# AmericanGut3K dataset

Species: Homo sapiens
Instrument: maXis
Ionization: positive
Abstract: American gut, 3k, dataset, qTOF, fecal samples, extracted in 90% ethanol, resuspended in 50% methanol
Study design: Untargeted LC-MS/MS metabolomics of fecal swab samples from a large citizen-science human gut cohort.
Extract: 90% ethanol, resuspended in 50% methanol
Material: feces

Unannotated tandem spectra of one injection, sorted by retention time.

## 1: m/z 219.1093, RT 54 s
87.0034 5
90.0550 4
116.9324 4
124.0732 6
127.1100 5
159.9245 6
174.1139 4
177.0163 6
194.9326 5
195.0174 5
195.9365 3
196.9550 4
200.0360 5
202.1059 5
213.9843 7
216.8518 4
217.0721 3
217.1033 100
217.2508 3
219.1068 42

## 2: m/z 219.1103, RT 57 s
84.9595 9
98.9739 7
116.9726 14
149.0398 11
168.9597 9
174.9834 10
185.9147 8
192.0657 7
193.0152 13
195.9613 7
196.9943 12
217.1041 92
219.1070 100

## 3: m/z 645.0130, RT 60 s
124.9891 61
243.0133 55
283.9614 55
311.9514 55
317.9932 58
428.8300 45
442.2636 100
444.1878 55
504.7505 53
511.3484 76
541.0173 42
542.0402 55
549.0976 45
603.0141 55
643.2271 79
645.0220 45

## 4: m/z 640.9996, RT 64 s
167.0196 59
244.9222 43
340.0830 41
358.9675 49
383.0832 37
416.8107 39
420.7561 57
447.7610 53
451.1622 45
455.9886 41
457.7671 33
466.1013 67
468.8068 53
480.7959 41
503.7872 35
544.7726 37
546.8735 35
548.9543 41
561.3636 63
576.2576 86
588.7274 39
592.8976 47
595.0990 43
602.0415 45
603.9343 67
609.1390 37
619.0421 39
641.0038 100

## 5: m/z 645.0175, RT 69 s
129.0623 47
287.1485 47
311.0252 35
317.1613 27
354.8994 28
362.8796 32
415.1656 28
480.3706 40
542.7555 28
560.8300 23
580.4718 40
602.0469 35
607.4480 27
628.1976 53
645.0131 100

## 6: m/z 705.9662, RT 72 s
89.1029 4
207.1092 4
271.9724 4
371.9482 4
379.9489 3
382.0869 5
407.9217 4
436.7971 6
441.0135 6
455.3537 4
460.7269 6
476.9841 4
499.2052 5
521.1116 3
530.7959 3
560.8195 3
598.8796 3
600.8011 5
606.6730 4
606.8666 4
629.0486 5
640.8871 5
643.9484 3
644.0079 100
645.0172 14
661.9330 3
696.8583 4
697.5482 3

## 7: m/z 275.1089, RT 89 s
132.9299 7
195.8980 8
212.0429 8
212.9616 6
228.9608 7
231.0868 18
231.8917 10
259.1352 17
268.9653 5
275.1105 100

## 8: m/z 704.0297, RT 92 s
286.9920 8
287.9413 6
321.8811 7
327.0258 6
327.3872 8
334.0774 7
348.8740 7
350.9551 5
375.8571 9
393.9600 6
426.9593 5
455.9793 7
469.8893 11
486.8290 7
496.7844 6
520.8856 6
525.3798 7
540.0120 7
560.1657 8
583.7475 7
591.5955 7
594.8762 6
602.1013 13
620.4286 7
622.9089 7
631.0458 10
641.0128 7
644.0129 100

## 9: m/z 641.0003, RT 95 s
82.9441 62
120.9879 67
219.1657 100
290.9137 74
318.9915 64
328.8736 41
334.8139 56
349.0212 77
370.9987 62
404.9034 41
420.8764 54
481.9734 51
483.9863 49
490.7359 64
519.9785 67
527.0086 54
557.7739 44
559.0466 79
573.0942 100
580.1157 72
600.9388 44

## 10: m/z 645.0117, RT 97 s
188.9779 52
211.2031 46
326.8278 44
339.2249 40
356.8417 77
362.9312 42
373.8111 42
424.0906 40
459.7700 67
471.1877 42
497.9792 81
507.1183 46
520.7582 44
532.6824 46
539.1396 37
560.9527 67
580.8625 40
586.4611 44
599.0242 73
621.1148 79
641.4850 58
641.8821 33
645.0123 100

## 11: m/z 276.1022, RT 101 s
144.9775 39
174.0752 46
192.9408 37
198.9503 43
213.9616 33
227.0006 56
231.0828 100
232.9268 27
249.0380 47
259.1085 61

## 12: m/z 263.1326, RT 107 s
261.1296 100
263.1350 25

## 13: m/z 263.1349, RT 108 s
261.1298 100
263.1364 25

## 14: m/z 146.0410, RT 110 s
84.0786 10
84.9613 10
113.0340 29
122.0230 22
124.0444 6
126.0451 30
146.0401 100

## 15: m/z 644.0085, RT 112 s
179.0370 8
259.9724 9
262.9527 9
280.0508 7
338.9408 7
415.0860 8
518.0047 6
520.8302 7
521.9595 11
540.0088 7
541.9797 5
545.9617 7
587.0134 9
587.0833 6
598.7784 7
602.0305 6
618.2316 12
639.9658 7
642.0134 9
644.0132 100

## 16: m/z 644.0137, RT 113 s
172.0084 4
251.0377 3
259.1059 4
271.0606 6
283.9654 7
311.9402 4
325.0533 4
344.8690 5
372.8319 3
400.2323 4
458.7679 4
475.9969 3
487.1031 4
499.7671 3
536.8014 3
537.0651 4
544.8320 5
554.8308 3
559.9490 4
570.9584 3
586.9017 4
598.9890 10
622.0302 4
625.7791 5
641.0107 13
644.0092 100

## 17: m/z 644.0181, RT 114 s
189.1679 5
193.0388 7
290.9250 7
298.9099 6
308.3842 7
337.9253 4
344.9594 6
394.8081 5
452.7990 6
459.0520 8
496.1846 5
518.9679 4
522.8506 6
526.7737 4
537.9952 5
542.8885 4
578.5878 6
581.2889 5
606.0066 6
640.9975 15
644.0126 100

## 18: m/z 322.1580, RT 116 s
234.0718 5
248.9839 6
249.0405 4
261.1484 4
274.0970 5
277.0875 4
277.8967 5
279.0046 7
280.1476 8
282.8722 4
285.0051 5
293.1936 8
298.0331 4
299.0397 4
303.1419 100
303.1819 4
304.1451 15
317.1115 5
320.1120 4
322.1626 37

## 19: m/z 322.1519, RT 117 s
204.0371 3
239.0962 3
257.0932 3
262.9595 4
276.9501 3
279.1140 5
292.0017 3
299.8878 3
303.0670 3
303.1425 100
303.2119 5
304.1495 14
310.9638 4
320.3074 4
322.1550 39

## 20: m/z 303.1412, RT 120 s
90.9762 6
97.1011 5
102.9666 6
111.0428 4
133.0106 6
204.1374 4
215.0880 5
218.0647 4
219.0034 10
220.8576 4
226.9710 8
232.8889 4
263.0389 4
266.2542 4
279.0135 5
284.1839 8
285.1316 5
290.0945 4
291.0150 9
293.9195 4
301.1356 4
303.1435 100

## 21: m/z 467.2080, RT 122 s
133.1040 7
141.0905 7
171.1379 5
197.1187 7
213.8791 6
247.9319 4
289.1784 6
290.8846 6
305.1588 12
326.8469 5
336.9785 6
377.9164 10
378.9558 6
388.1377 7
418.0517 6
421.2207 5
425.9827 5
467.2123 100

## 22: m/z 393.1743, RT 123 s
124.0950 10
197.0535 12
222.0443 6
230.1375 14
242.1474 7
245.0034 7
246.9281 5
252.1303 6
257.0970 9
265.9844 8
287.9466 5
291.0330 6
305.1498 12
317.1677 6
319.1880 7
333.1095 6
333.2040 5
341.1602 6
350.1617 6
356.1495 6
362.9336 11
391.1587 17
393.1702 100

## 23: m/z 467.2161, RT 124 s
119.0838 5
123.0092 5
159.1177 3
223.2098 5
242.9147 6
263.0784 3
305.0933 5
305.1552 23
306.1635 6
318.9534 3
319.2000 5
328.8469 4
342.9900 4
366.9231 4
389.0513 5
408.8905 4
424.9337 8
432.8538 6
449.1805 4
451.2017 6
459.8986 3
465.1321 12
467.2096 100

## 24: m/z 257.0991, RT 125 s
97.9990 4
102.9687 3
150.0716 2
158.9253 3
177.0076 4
186.9240 3
238.1035 2
250.9382 3
257.0995 100

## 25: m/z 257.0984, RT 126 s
83.0857 4
87.0102 3
125.0985 3
165.8861 6
178.9478 3
183.0344 4
220.9713 3
239.1464 4
250.8816 3
250.9682 6
257.0978 100

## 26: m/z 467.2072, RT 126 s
133.0846 3
215.0593 5
227.0205 5
239.0144 4
239.0806 3
241.0434 4
283.1071 4
291.1232 3
305.1571 4
323.1065 7
331.1600 4
337.8506 3
345.0459 4
387.1395 4
394.7487 4
418.0693 3
422.2524 6
431.2323 4
449.2241 3
465.1338 38
467.2086 100

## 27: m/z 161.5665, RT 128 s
84.9579 8
97.0611 9
104.0331 10
113.0365 9
117.0376 9
119.0013 9
126.0448 57
135.0461 19
139.0523 100
139.1501 9
143.0036 9
145.0160 27
148.0581 56
148.1509 5

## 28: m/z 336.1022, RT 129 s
119.0033 27
127.0517 27
159.9844 23
163.0208 26
177.0435 36
181.0378 27
199.1127 36
202.0522 34
207.0520 100
221.0852 35
221.1050 24
223.0695 31
231.9798 30
233.0669 42
251.0691 62
252.0815 29
263.0510 30
265.0944 36
266.0983 27
269.2319 38
275.1181 34
277.0012 26
277.0901 78
312.9976 31
318.9012 32
331.2184 41
334.1203 57
336.0998 72

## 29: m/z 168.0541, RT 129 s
78.0321 1
84.9611 1
102.9714 2
104.0311 1
108.0348 1
114.9679 2
117.0375 2
119.0013 1
123.0192 1
124.0864 1
125.9857 4
126.0416 5
127.0057 1
130.1688 2
139.0503 16
142.9987 1
143.9871 2
144.0378 1
144.9814 1
145.0081 1
148.0523 4
150.0906 1
153.9839 1
162.0047 1
168.0544 100

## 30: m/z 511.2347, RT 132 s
159.1146 6
175.0957 7
177.0990 7
257.8851 8
287.0548 5
301.0938 6
313.2079 7
317.1778 5
319.8490 5
321.2113 5
349.1880 12
361.1499 5
377.1138 10
387.3042 10
393.9562 6
407.1677 5
437.8815 11
450.3058 11
453.0173 10
460.7814 5
462.0381 6
463.8618 6
470.6520 9
487.0918 6
493.2038 7
504.9659 5
508.2455 8
511.2392 100
